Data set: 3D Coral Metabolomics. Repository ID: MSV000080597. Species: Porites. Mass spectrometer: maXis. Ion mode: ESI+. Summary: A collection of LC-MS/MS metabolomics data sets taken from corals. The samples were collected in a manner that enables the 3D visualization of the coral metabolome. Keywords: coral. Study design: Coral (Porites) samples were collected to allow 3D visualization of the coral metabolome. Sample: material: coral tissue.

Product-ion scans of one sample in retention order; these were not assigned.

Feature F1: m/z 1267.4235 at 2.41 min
strong (>30%): 325.113 487.165 488.173
medium (5-30%): 114.049 115.927 145.050 163.058 199.891 259.107 265.038 295.107 307.100 325.161 326.126 327.119 365.111 369.102 433.132 451.135 457.151 458.157 487.241 489.167 506.179 649.218 650.229 682.273 811.277 907.716 974.350 988.942 1119.421 1133.464 1136.384 1154.326 1184.767

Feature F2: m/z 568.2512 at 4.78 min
strong (>30%): 249.184 277.178 431.183
medium (5-30%): 80.950 98.981 111.044 112.077 119.049 137.060 138.057 151.070 157.103 165.180 167.104 172.881 184.071 186.012 187.133 189.118 203.175 221.185 256.821 260.042 265.080 278.183 279.190 295.189 329.171 351.214 364.213 378.955 423.020 432.183 507.163 509.297 549.250

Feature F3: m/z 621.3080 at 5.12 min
strong (>30%): 621.311
medium (5-30%): 115.037 209.000 228.058 257.208 273.072 290.898 308.809 319.181 322.926 322.994 325.087 338.107 350.790 353.854 362.957 364.253 368.780 384.849 412.921 418.279 418.750 419.715 459.259 460.292 479.762 481.349 483.042 486.785 491.463 505.201 513.203 520.205 522.799 529.730 538.311

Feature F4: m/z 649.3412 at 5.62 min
strong (>30%): 649.339
medium (5-30%): 104.107 121.095 136.118 149.093 151.077 169.096 195.080 203.015 206.059 211.210 227.122 229.971 238.910 275.201 286.252 298.037 315.168 337.105 356.333 387.278 409.077 433.142 445.281 487.291 509.111 511.605 529.242 530.261 541.221 547.244 551.157 554.246 578.352 593.005 631.228

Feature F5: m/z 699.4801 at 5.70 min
strong (>30%): 361.232
medium (5-30%): 113.060 201.081 257.222 261.219 268.205 295.148 315.035 351.028 361.130 362.239 533.277 538.295 697.331
weak (<5%): 177.080 190.032 224.875 250.162 253.151 256.958 262.787 319.228 340.270 343.194 347.210 352.012 353.711 363.194 376.892 433.137 437.180 536.753 537.299 569.204

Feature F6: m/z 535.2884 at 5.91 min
strong (>30%): 104.105 132.100 475.265 476.274 535.286
medium (5-30%): 86.095 95.083 109.092 140.073 146.979 151.004 167.094 181.052 184.072 199.057 212.216 242.110 284.106 287.251 310.180 319.140 328.267 337.117 339.094 378.290 391.152 395.319 396.331 417.236 417.807 431.250 458.243 481.213 487.289 495.582 533.281

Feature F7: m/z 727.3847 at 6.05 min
strong (>30%): 727.383
medium (5-30%): 127.037 181.124 193.907 199.177 201.769 237.158 239.122 254.044 282.837 293.048 296.955 304.867 343.132 349.961 350.914 351.960 352.925 356.909 361.242 365.285 383.204 423.125 441.271 503.251 508.256 526.296 532.776 537.301 565.340 566.328 587.137 617.172 635.023 705.848 725.360

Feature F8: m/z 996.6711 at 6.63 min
strong (>30%): 504.344 505.347
medium (5-30%): 445.268 446.267 506.340 546.368 595.251 944.751
weak (<5%): 104.106 229.071 274.084 381.312 439.323 501.833 502.330 504.236 873.576

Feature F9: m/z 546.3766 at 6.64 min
strong (>30%): 459.307
medium (5-30%): 184.072 443.312 444.315 460.311 461.314 546.376
weak (<5%): 487.300

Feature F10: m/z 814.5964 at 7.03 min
strong (>30%): 349.274 466.327
medium (5-30%): 93.066 102.857 224.785 239.925 294.313 313.328 313.958 350.275 350.312 351.277 411.311 423.289 447.305 467.329 467.373 468.336 487.277 488.311 489.307 546.358 546.607 591.190
weak (<5%): 101.023 292.344 311.112 312.332 463.191 486.262 510.287 547.355 631.198 673.433 790.461 810.047

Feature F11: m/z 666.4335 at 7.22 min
strong (>30%): 563.335 607.363 608.359
medium (5-30%): 111.105 130.998 145.048 152.005 178.913 184.079 185.083 196.861 246.132 246.163 249.122 264.145 278.084 281.132 283.015 319.143 359.251 389.307 441.163 457.932 475.292 477.230 499.195 501.085 509.348 549.182 550.187 579.399 607.440 608.478 609.369 611.340 663.452

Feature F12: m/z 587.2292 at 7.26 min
strong (>30%): 511.217 587.231
medium (5-30%): 80.947 147.016 313.248 331.234 455.228 481.198 483.216 484.223 499.207 500.216 501.218 512.216 513.216 527.199 528.201 543.245 544.240 545.235
weak (<5%): 124.124 148.020 347.211 357.276 447.280 456.222 458.244 467.190 472.186 472.221 481.161 482.223 485.243 499.312 561.228 580.472

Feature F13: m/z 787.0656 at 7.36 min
strong (>30%): 532.373 533.376
medium (5-30%): 104.104 375.251 473.296 534.105 534.383 590.321 784.108
weak (<5%): 86.095 105.116 207.102 359.255 510.392 520.312 535.384 685.216

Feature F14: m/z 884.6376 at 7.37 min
strong (>30%): 532.374 533.378
medium (5-30%): 104.106 473.299 474.314 510.393 534.383
weak (<5%): 548.345

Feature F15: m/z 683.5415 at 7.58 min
strong (>30%): 353.266 354.273
medium (5-30%): 45.917 98.093 123.043 127.001 144.101 156.993 184.081 194.046 224.014 224.190 241.782 257.130 260.953 265.128 280.882 295.189 300.058 301.144 304.781 310.758 339.131 351.367 352.288 354.160 355.281 358.723 401.955 403.276 441.989 484.226 565.123 579.092 590.340 613.135

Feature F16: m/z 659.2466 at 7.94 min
strong (>30%): 659.244
medium (5-30%): 160.122 166.935 173.132 176.084 177.054 181.116 216.831 249.066 258.819 268.805 284.046 285.166 304.184 307.992 337.271 355.167 393.231 394.273 404.290 427.094 429.303 462.124 468.922 475.370 487.316 497.190 511.259 513.320 520.433 555.230 599.224 600.235 609.244 627.205 628.265

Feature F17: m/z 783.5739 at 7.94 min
strong (>30%): 385.267 403.282 404.282
medium (5-30%): 148.857 191.144 198.858 254.822 256.814 266.889 270.797 303.859 306.334 337.114 345.198 345.239 371.250 386.273 393.015 400.403 403.000 404.337 405.290 409.213 453.337 463.372 482.693 490.654 513.671 543.688 546.412 552.606 558.795 592.322 599.280 622.226 653.344

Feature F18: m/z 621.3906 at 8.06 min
strong (>30%): 563.347 621.390
medium (5-30%): 95.085 109.098 121.101 171.119 188.954 214.260 221.114 253.112 262.194 265.157 268.971 270.136 273.029 290.176 305.048 339.274 345.239 348.730 386.328 435.266 437.259 442.010 443.269 456.342 503.240 529.337 563.447 564.352 565.403 601.549 603.375 604.383 605.260 605.407

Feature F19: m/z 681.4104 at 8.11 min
strong (>30%): 623.366 681.416
medium (5-30%): 92.060 113.094 165.121 182.182 183.122 192.090 193.097 200.006 254.054 254.820 258.145 263.128 320.170 337.273 347.262 363.301 365.210 367.241 379.238 404.266 453.320 471.300 497.300 545.338 552.334 561.235 603.382 604.384 607.816 621.396 622.396 663.399 664.396 679.384

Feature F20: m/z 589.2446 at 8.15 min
strong (>30%): 505.214 533.252 565.284 589.247
medium (5-30%): 50.915 106.072 133.984 151.007 163.943 192.072 275.155 400.093 444.222 446.206 447.280 460.229 461.225 471.232 472.216 475.223 485.236 488.664 501.237 517.255 522.404 529.217 529.333 530.224 531.215 534.255 561.261 562.250 564.251 577.248 579.490 587.223

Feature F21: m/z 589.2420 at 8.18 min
strong (>30%): 196.864 273.121 316.199 485.246 533.251 589.237
medium (5-30%): 80.945 86.091 109.061 134.041 146.105 151.109 163.112 176.074 184.076 239.125 251.084 254.821 292.875 295.192 311.088 313.269 331.230 331.285 337.113 368.358 417.888 441.317 473.210 474.318 531.222 532.359 543.243 543.368 570.291 587.232

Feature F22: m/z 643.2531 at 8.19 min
strong (>30%): 643.252
weak (<5%): 85.027 95.087 99.114 107.086 111.082 121.102 123.119 129.066 135.119 137.131 138.134 144.099 145.047 155.141 156.145 157.051 161.132 185.151 191.087 205.096 205.118 219.144 243.092 257.185 267.188 268.266 281.169 285.277 299.177 308.907 345.243 348.764 468.470 497.275 519.237

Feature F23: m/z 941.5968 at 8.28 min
strong (>30%): 609.213 610.218 941.595
medium (5-30%): 95.044 111.080 125.096 207.177 225.142 301.269 359.222 378.237 380.169 411.989 431.231 431.266 432.245 459.360 490.653 494.787 503.349 533.345 534.342 535.371 588.237 609.000 610.330 611.221 612.220 621.390 627.214 628.220 631.200 664.525 823.029 870.033 923.628

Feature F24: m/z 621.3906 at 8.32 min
strong (>30%): 561.253 563.347 619.261 621.392
medium (5-30%): 103.039 117.069 121.062 185.140 189.162 215.038 254.130 283.199 309.213 319.065 322.012 332.933 365.202 391.224 424.249 467.309 474.205 500.211 501.233 502.336 515.254 533.251 559.235 562.252 563.260 564.361 566.396 587.227 588.227 589.254 603.385 617.480

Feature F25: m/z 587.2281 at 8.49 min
strong (>30%): 543.239 587.231
medium (5-30%): 107.086 109.097 119.082 134.101 139.073 142.078 145.103 171.118 171.142 176.066 176.166 196.123 198.861 199.144 203.145 210.134 225.015 225.124 237.157 247.145 255.170 287.218 289.196 324.228 328.905 370.743 385.266 483.217 484.222 487.221 511.215 527.216 538.236 538.331

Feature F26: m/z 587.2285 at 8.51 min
strong (>30%): 587.232
medium (5-30%): 92.054 102.882 108.067 125.100 133.101 135.079 173.132 179.096 197.137 200.152 207.119 208.124 214.173 221.135 254.996 256.823 261.194 267.175 273.159 276.181 279.172 287.170 294.213 301.195 383.251 441.317 463.321 470.270 481.204 487.203 511.209 527.209 532.382 543.232 544.243

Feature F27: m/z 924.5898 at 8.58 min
strong (>30%): 922.008 924.591
medium (5-30%): 140.075 149.054 182.115 196.867 221.070 239.144 248.229 314.784 363.325 400.705 407.847 430.688 440.271 453.266 468.715 473.324 477.240 501.240 520.624 561.419 601.604 629.228 632.153 636.419 651.506 662.532 668.504 676.435 684.987 712.445 740.190 864.549 907.507 923.009

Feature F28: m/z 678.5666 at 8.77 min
strong (>30%): 678.565
medium (5-30%): 64.018 85.028 95.081 96.092 103.037 109.063 109.095 122.103 123.120 129.069 139.112 144.099 160.117 161.133 163.149 165.163 166.167 173.022 177.160 189.156 200.116 207.174 223.096 242.840 242.884 293.278 309.204 310.233 360.835 387.047 502.412 504.347 583.728 615.456 666.780

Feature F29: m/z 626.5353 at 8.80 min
strong (>30%): 149.047 223.060 281.067 285.005 299.064 355.070 371.098
medium (5-30%): 98.918 105.067 151.019 167.047 169.156 207.036 209.032 225.049 227.030 256.165 267.003 284.201 285.058 286.181 287.006 295.165 300.048 300.068 342.019 356.068 357.072 359.033 361.032 446.126 484.220 511.201 622.529 623.323 623.405

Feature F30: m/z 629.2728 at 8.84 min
strong (>30%): 629.272
medium (5-30%): 103.033 167.071 172.142 197.137 200.853 219.097 224.068 225.069 254.824 256.133 283.192 285.008 285.297 286.995 297.080 300.058 303.210 343.125 355.065 356.160 357.060 359.021 360.027 367.328 375.196 385.348 403.958 488.470 495.414 531.259 626.288 626.452 627.237 627.418 627.534

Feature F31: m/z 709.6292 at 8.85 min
strong (>30%): 367.318
medium (5-30%): 86.984 121.099 125.029 246.862 260.231 273.725 279.751 338.043 365.125 365.303 365.345 366.309 368.320 368.675 369.775 413.232
weak (<5%): 85.025 151.011 171.118 173.080 199.775 256.832 260.116 352.747 361.266 363.165 369.404 392.309 417.084 453.235

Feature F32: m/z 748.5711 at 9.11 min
strong (>30%): 133.083 372.734 374.732 427.738 429.738 430.700 748.572
medium (5-30%): 104.107 200.862 208.110 232.065 242.847 314.782 316.779 335.258 357.941 369.781 371.781 373.784 374.807 376.719 422.776 425.702 425.743 428.702 432.699 468.780 480.745 483.701 485.692 490.375 540.254 604.572 637.411 647.175 746.443

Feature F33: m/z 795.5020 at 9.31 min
strong (>30%): 795.503
medium (5-30%): 140.068 163.145 211.048 211.123 224.884 258.823 259.197 271.079 271.115 289.152 295.189 316.108 317.828 331.224 345.214 368.179 376.723 407.170 503.032 519.287 524.596 534.996 554.626 558.570 566.661 577.669 583.642 593.446 595.448 609.932 628.505 645.109 694.484 695.495 737.542

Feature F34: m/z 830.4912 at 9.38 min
strong (>30%): 772.532 773.536
medium (5-30%): 140.071 184.076 211.042 254.826 256.818 276.027 297.153 305.170 361.867 362.844 379.227 384.682 384.720 402.793 403.903 432.690 458.788 462.754 474.851 490.679 502.764 528.784 544.621 546.624 632.913 650.553 655.434 672.553 678.965 706.114 772.680 774.544 794.503 828.105

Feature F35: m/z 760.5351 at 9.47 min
strong (>30%): 760.534
medium (5-30%): 171.116 189.064 198.867 210.965 254.820 256.815 263.023 286.239 287.198 288.983 317.060 321.236 346.265 357.074 376.743 385.762 386.724 430.695 432.689 432.758 434.697 436.686 488.653 490.655 520.852 543.486 546.607 548.609 550.609 594.343 598.483 599.496 641.565 749.027 756.645

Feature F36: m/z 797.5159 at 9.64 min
strong (>30%): 96.916 104.036 104.110 121.099 132.099 177.173 184.074 196.867 198.864 211.878 228.016 233.025 234.035 256.837 275.142 314.779 316.790 320.157 324.160 337.110 339.154 370.123 387.146 388.704 390.701 392.786 441.297 448.665 466.970 511.332 521.196 523.841 763.534 795.052 795.529 797.522

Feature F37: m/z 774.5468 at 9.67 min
strong (>30%): 774.545
medium (5-30%): 144.101 177.136 184.070 200.861 215.069 249.939 254.827 256.821 314.106 314.772 327.788 358.761 359.778 361.160 374.732 376.735 378.050 388.115 397.809 427.742 430.692 432.695 434.691 457.843 509.757 519.254 544.609 546.625 548.604 553.221 612.516 670.506 716.485 748.703 772.463

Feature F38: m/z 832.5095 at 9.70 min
strong (>30%): 774.547 775.548
medium (5-30%): 115.115 140.066 151.009 166.144 168.038 168.957 173.127 196.101 231.057 233.026 240.076 243.228 256.828 306.863 312.105 342.117 372.743 407.714 425.128 454.849 459.831 462.859 480.868 509.875 532.625 663.642 673.377 728.918 755.398 763.072 774.655 775.416 776.545 777.557

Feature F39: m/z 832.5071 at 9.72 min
strong (>30%): 774.542 775.544
medium (5-30%): 147.123 168.038 189.075 232.016 251.156 256.819 270.797 325.112 339.849 341.779 355.070 355.274 355.714 369.752 371.175 372.152 372.743 374.761 400.896 402.932 417.977 430.720 434.698 457.711 457.798 458.850 490.666 500.871 512.838 538.989 578.906 631.488 639.184 776.562

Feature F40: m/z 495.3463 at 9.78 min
strong (>30%): 140.898 143.027 152.008 156.073 163.150 184.884 187.975 187.994 204.066 209.078 222.885 251.119 253.051 270.317 271.331 279.150 282.087 295.097 298.783 299.347 307.160 309.110 341.706 357.107 365.173 373.201 378.171 378.434 397.798 425.698 456.314 470.714 477.432 477.992 486.772 493.548
